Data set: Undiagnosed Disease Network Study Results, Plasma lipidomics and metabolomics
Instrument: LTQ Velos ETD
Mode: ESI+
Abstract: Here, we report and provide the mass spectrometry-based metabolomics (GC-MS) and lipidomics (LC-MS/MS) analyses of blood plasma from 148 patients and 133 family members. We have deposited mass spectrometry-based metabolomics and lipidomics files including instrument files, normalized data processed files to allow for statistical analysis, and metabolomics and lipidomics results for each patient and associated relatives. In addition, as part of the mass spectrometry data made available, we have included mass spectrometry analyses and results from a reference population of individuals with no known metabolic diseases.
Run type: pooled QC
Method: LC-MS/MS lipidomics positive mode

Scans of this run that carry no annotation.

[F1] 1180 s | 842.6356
{784.741, 100}|{783.772, 61}|{782.777, 12}|{657.555, 3}
{184.214, 6}

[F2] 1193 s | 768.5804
{709.595, 11}|{708.650, 4}|{627.697, 5}|{527.374, 6}
{526.384, 3}|{185.050, 14}|{184.067, 100}

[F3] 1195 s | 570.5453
{553.503, 24}|{552.440, 6}|{514.687, 4}|{496.595, 13}
{311.344, 4}|{272.315, 100}|{225.191, 45}|{207.210, 5}
{149.124, 5}|{137.123, 5}|{135.129, 9}|{123.096, 5}
{121.120, 5}

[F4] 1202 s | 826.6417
{760.487, 5}|{643.496, 4}|{593.879, 4}|{568.632, 5}
{544.563, 5}|{529.237, 5}|{455.872, 5}|{454.328, 4}
{362.986, 4}|{300.978, 4}|{294.939, 4}|{280.149, 11}
{279.146, 30}|{265.247, 5}|{250.080, 4}|{185.076, 6}
{184.073, 100}|{171.837, 4}|{131.068, 4}|{104.107, 10}

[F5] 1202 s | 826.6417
{818.125, 9}|{809.704, 12}|{808.829, 24}|{797.755, 6}
{796.834, 9}|{794.848, 13}|{791.672, 4}|{790.798, 12}
{782.872, 5}|{768.714, 40}|{767.658, 100}|{766.675, 20}
{765.603, 3}|{764.699, 3}|{686.784, 4}|{685.760, 5}
{683.038, 4}|{643.513, 7}|{642.626, 4}|{641.771, 5}
{559.645, 5}|{526.662, 5}|{516.344, 6}|{464.429, 12}
{463.494, 9}|{462.457, 5}|{436.306, 3}|{325.138, 4}
{285.312, 4}|{280.101, 18}|{279.152, 36}|{277.843, 3}
{229.137, 3}|{185.156, 5}|{184.060, 12}

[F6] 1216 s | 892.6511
{875.026, 4}|{834.764, 100}|{833.797, 12}|{832.878, 5}
{761.779, 7}|{490.482, 6}

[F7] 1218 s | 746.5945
{703.527, 80}|{623.669, 5}|{605.531, 13}|{386.260, 6}
{186.109, 5}|{185.032, 21}|{184.070, 100}

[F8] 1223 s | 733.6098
{186.077, 11}|{185.077, 26}|{184.073, 100}

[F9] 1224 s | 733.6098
{715.715, 15}|{186.080, 8}|{185.090, 28}|{184.078, 100}

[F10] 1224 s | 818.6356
{760.683, 100}|{759.661, 26}|{758.654, 5}|{677.323, 4}
{184.073, 11}

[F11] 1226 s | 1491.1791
{943.743, 100}|{774.718, 8}|{760.700, 75}|{745.726, 4}
{731.680, 54}

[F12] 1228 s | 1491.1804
{945.864, 43}|{944.768, 100}|{943.762, 55}|{775.729, 7}
{774.747, 7}|{762.671, 24}|{761.684, 67}|{760.673, 49}
{733.814, 14}|{732.718, 54}|{731.734, 33}|{713.779, 3}

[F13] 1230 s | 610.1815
{418.995, 6}|{415.036, 10}|{400.984, 14}|{355.069, 100}
{344.976, 4}|{299.061, 17}|{285.009, 24}|{281.050, 17}
{266.999, 7}|{239.094, 12}|{221.084, 28}|{149.045, 15}

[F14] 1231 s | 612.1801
{491.054, 4}|{420.992, 7}|{419.994, 4}|{417.033, 13}
{416.035, 8}|{415.036, 5}|{402.982, 18}|{401.984, 9}
{400.983, 6}|{357.067, 100}|{356.070, 69}|{355.069, 82}
{346.973, 4}|{344.976, 5}|{301.058, 11}|{300.061, 11}
{299.061, 18}|{287.006, 18}|{286.009, 15}|{285.009, 29}
{283.047, 13}|{282.051, 9}|{281.051, 20}|{268.996, 6}
{267.999, 5}|{266.998, 8}|{241.091, 5}|{240.094, 5}
{239.094, 17}|{223.080, 12}|{222.084, 12}|{221.084, 39}
{167.055, 5}|{151.041, 5}|{149.045, 29}|{147.065, 4}

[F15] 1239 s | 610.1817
{418.995, 5}|{415.036, 11}|{400.984, 14}|{355.069, 100}
{344.976, 4}|{299.061, 16}|{285.009, 23}|{281.051, 17}
{266.999, 7}|{239.095, 12}|{221.084, 28}|{149.045, 16}

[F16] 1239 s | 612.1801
{491.054, 4}|{420.993, 4}|{417.036, 10}|{415.035, 4}
{402.983, 16}|{401.984, 6}|{400.983, 6}|{357.067, 100}
{356.070, 38}|{355.069, 65}|{346.974, 3}|{301.059, 11}
{300.063, 6}|{299.061, 14}|{287.006, 13}|{286.009, 10}
{285.009, 21}|{283.047, 10}|{282.052, 7}|{281.050, 16}
{268.995, 3}|{267.000, 5}|{241.091, 7}|{239.095, 15}
{223.080, 12}|{222.085, 11}|{221.084, 26}|{167.055, 3}
{151.042, 5}|{149.045, 22}

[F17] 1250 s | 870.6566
{853.901, 6}|{852.873, 8}|{841.804, 3}|{840.697, 4}
{833.726, 37}|{832.732, 100}|{824.792, 3}|{821.799, 6}
{812.735, 97}|{811.704, 93}|{810.572, 34}|{799.739, 4}
{687.712, 15}|{613.594, 3}|{588.578, 4}|{586.637, 3}
{532.623, 3}|{530.503, 4}|{526.356, 5}|{506.521, 6}
{504.432, 9}|{465.419, 3}|{309.330, 35}|{307.280, 26}
{184.144, 7}

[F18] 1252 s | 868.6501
{868.642, 19}|{859.348, 3}|{851.759, 3}|{810.742, 100}
{809.721, 27}|{808.711, 26}|{584.367, 4}|{506.493, 8}
{502.374, 13}

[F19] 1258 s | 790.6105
{187.081, 7}|{186.077, 39}|{185.077, 42}|{184.073, 100}

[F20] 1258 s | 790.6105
{187.049, 8}|{186.063, 38}|{185.038, 41}|{184.063, 100}

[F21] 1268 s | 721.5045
{712.787, 4}|{705.655, 4}|{704.705, 10}|{703.580, 14}
{686.487, 3}|{685.724, 4}|{677.671, 5}|{663.614, 21}
{661.561, 12}|{658.562, 3}|{645.582, 3}|{633.403, 4}
{630.623, 4}|{607.555, 3}|{598.666, 6}|{597.695, 30}
{596.600, 14}|{591.505, 4}|{580.555, 5}|{578.573, 4}
{575.684, 7}|{574.375, 4}|{567.648, 4}|{375.280, 3}
{283.242, 5}|{281.345, 8}|{280.275, 22}|{185.011, 9}
{184.078, 100}

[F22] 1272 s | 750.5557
{732.744, 7}|{707.783, 4}|{706.594, 9}|{663.572, 9}
{651.735, 4}|{626.603, 43}|{625.594, 74}|{392.397, 6}
{390.316, 13}|{387.318, 4}|{364.317, 6}|{186.094, 3}
{185.062, 19}|{184.065, 100}

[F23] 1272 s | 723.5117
{710.365, 6}|{706.644, 17}|{705.592, 33}|{704.726, 12}
{703.473, 6}|{693.734, 3}|{679.806, 5}|{678.668, 4}
{665.374, 3}|{664.617, 100}|{663.568, 85}|{662.636, 5}
{661.221, 4}|{636.965, 5}|{635.535, 5}|{634.793, 3}
{625.567, 32}|{618.707, 4}|{608.599, 11}|{607.439, 5}
{600.682, 3}|{599.680, 48}|{598.635, 20}|{593.491, 11}
{591.574, 5}|{582.847, 3}|{577.659, 7}|{535.482, 4}
{519.320, 4}|{478.692, 4}|{469.273, 3}|{397.409, 4}
{283.281, 4}|{186.190, 6}|{185.049, 5}|{184.157, 9}

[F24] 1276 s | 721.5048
{186.078, 18}|{185.077, 30}|{184.073, 100}

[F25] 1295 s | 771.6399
{753.758, 13}|{712.658, 5}|{711.658, 20}|{710.699, 4}
{184.105, 100}

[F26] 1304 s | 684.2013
{475.003, 8}|{429.088, 46}|{418.995, 7}|{415.036, 4}
{400.984, 17}|{359.028, 100}|{355.070, 77}|{341.018, 97}
{299.061, 18}|{295.103, 4}|{285.009, 23}|{281.051, 17}
{266.999, 7}|{239.095, 20}|{225.043, 33}|{223.063, 8}
{221.084, 48}|{207.032, 6}|{167.055, 6}|{149.045, 33}
{147.066, 5}

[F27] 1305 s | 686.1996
{477.001, 12}|{431.086, 52}|{430.089, 30}|{429.088, 28}
{420.992, 9}|{402.982, 17}|{401.985, 10}|{400.983, 12}
{361.026, 94}|{360.028, 61}|{359.028, 100}|{357.067, 68}
{356.070, 48}|{355.070, 75}|{343.015, 82}|{342.018, 58}
{341.017, 95}|{301.058, 11}|{300.062, 9}|{299.061, 25}
{287.007, 13}|{286.009, 14}|{285.009, 27}|{283.047, 12}
{281.051, 22}|{239.094, 29}|{227.039, 14}|{226.043, 16}
{225.043, 57}|{223.079, 22}|{222.084, 21}|{221.084, 79}
{167.055, 10}|{151.041, 11}|{149.045, 65}|{147.066, 12}

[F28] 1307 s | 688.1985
{433.084, 23}|{432.089, 20}|{431.086, 26}|{430.089, 11}
{404.979, 10}|{402.983, 14}|{363.024, 36}|{362.025, 46}
{361.026, 100}|{360.028, 44}|{359.031, 41}|{358.068, 29}
{357.067, 67}|{356.070, 26}|{355.070, 25}|{345.014, 31}
{344.015, 41}|{343.015, 93}|{342.018, 44}|{341.017, 33}
{301.058, 19}|{299.061, 12}|{287.006, 21}|{286.009, 13}
{285.009, 14}|{283.048, 15}|{241.092, 13}|{239.094, 18}
{227.039, 30}|{226.043, 17}|{225.043, 36}|{223.080, 35}
{222.084, 23}|{221.084, 52}|{151.041, 23}|{149.045, 52}

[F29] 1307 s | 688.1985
{671.004, 4}|{447.198, 4}|{433.123, 80}|{432.135, 57}
{431.131, 100}|{430.168, 28}|{429.157, 17}|{359.179, 10}
{358.225, 11}|{357.128, 21}|{356.115, 8}|{355.082, 6}
{345.031, 7}|{344.142, 6}|{343.034, 15}|{342.005, 4}
{341.180, 3}

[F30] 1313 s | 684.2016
{475.004, 8}|{429.088, 43}|{418.994, 7}|{400.985, 16}
{359.028, 100}|{355.070, 74}|{341.017, 94}|{299.061, 16}
{295.102, 3}|{285.009, 21}|{281.051, 17}|{266.999, 6}
{239.095, 20}|{225.043, 33}|{223.063, 8}|{221.084, 46}
{207.032, 6}|{167.055, 5}|{149.045, 33}|{147.065, 5}

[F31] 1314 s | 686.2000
{477.003, 13}|{431.086, 55}|{430.090, 18}|{429.086, 20}
{420.990, 8}|{402.982, 18}|{400.984, 9}|{361.026, 100}
{360.028, 49}|{359.028, 86}|{357.068, 69}|{356.070, 34}
{355.069, 65}|{343.015, 93}|{342.018, 39}|{341.018, 79}
{301.059, 13}|{299.062, 17}|{287.006, 18}|{286.010, 11}
{285.009, 24}|{283.047, 8}|{281.051, 16}|{241.091, 11}
{239.095, 27}|{227.038, 13}|{226.043, 9}|{225.043, 44}
{223.080, 18}|{222.085, 15}|{221.084, 61}|{207.031, 9}
{167.056, 9}|{151.042, 11}|{149.045, 60}|{147.065, 8}

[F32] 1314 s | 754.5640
{736.697, 46}|{735.707, 19}|{394.342, 54}|{393.348, 100}
{392.371, 75}|{363.333, 16}|{362.307, 26}|{361.309, 19}

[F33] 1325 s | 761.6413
{743.717, 16}|{742.714, 9}|{186.052, 7}|{185.069, 27}
{184.063, 100}

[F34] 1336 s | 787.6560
{769.721, 13}|{768.738, 11}|{186.023, 4}|{185.051, 19}
{184.064, 100}

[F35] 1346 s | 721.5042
{712.292, 3}|{704.564, 9}|{703.627, 21}|{702.807, 13}
{694.767, 6}|{692.624, 6}|{686.537, 4}|{685.748, 4}
{675.605, 3}|{663.640, 5}|{661.504, 19}|{645.515, 4}
{633.489, 5}|{631.692, 4}|{621.493, 5}|{617.659, 3}
{607.632, 3}|{597.660, 9}|{591.473, 9}|{580.630, 21}
{579.615, 3}|{574.811, 4}|{561.505, 4}|{551.570, 5}
{547.451, 4}|{483.538, 3}|{477.387, 5}|{465.403, 9}
{464.699, 4}|{425.489, 100}|{416.509, 4}|{337.383, 5}
{283.343, 7}|{227.098, 3}|{184.126, 16}

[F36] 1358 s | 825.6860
{807.800, 15}|{796.064, 8}|{766.709, 23}|{765.737, 22}
{185.069, 5}|{184.057, 100}

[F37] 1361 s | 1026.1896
{859.174, 4}|{849.848, 7}|{816.980, 7}|{742.977, 25}
{728.922, 100}|{684.143, 4}|{683.002, 4}|{668.955, 21}
{654.902, 31}|{608.985, 13}|{594.935, 53}|{554.332, 4}
{534.969, 36}|{475.000, 7}|{460.951, 29}|{418.994, 8}
{415.034, 5}|{400.983, 30}|{380.352, 3}|{360.283, 3}
{359.026, 11}|{355.072, 4}|{344.976, 10}|{341.018, 9}
{329.922, 3}|{299.060, 17}|{296.088, 3}|{285.008, 10}
{281.050, 15}|{239.093, 19}|{225.043, 18}|{221.084, 43}
{184.066, 4}|{167.054, 11}|{149.045, 81}|{147.066, 12}

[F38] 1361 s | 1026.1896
{1009.266, 15}|{1008.538, 5}|{993.154, 100}|{905.186, 25}

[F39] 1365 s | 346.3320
{328.380, 5}|{290.361, 5}|{272.311, 100}|{271.323, 15}
{198.226, 4}|{163.176, 5}|{150.143, 5}|{149.122, 10}
{137.178, 3}|{136.159, 5}|{135.135, 25}|{125.156, 5}
{123.126, 6}|{111.110, 7}|{110.094, 3}|{109.077, 5}
{99.128, 5}|{97.118, 10}|{96.127, 5}|{93.127, 4}
{81.027, 9}

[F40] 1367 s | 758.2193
{503.107, 5}|{475.003, 8}|{429.088, 21}|{415.036, 68}
{400.984, 6}|{359.028, 74}|{355.069, 57}|{344.976, 20}
{341.017, 69}|{326.965, 10}|{299.061, 96}|{295.102, 3}
{285.009, 15}|{281.051, 100}|{266.999, 5}|{239.095, 22}
{225.043, 36}|{223.063, 5}|{221.084, 53}|{207.032, 7}
{184.073, 16}|{167.055, 12}|{149.045, 74}|{147.065, 11}
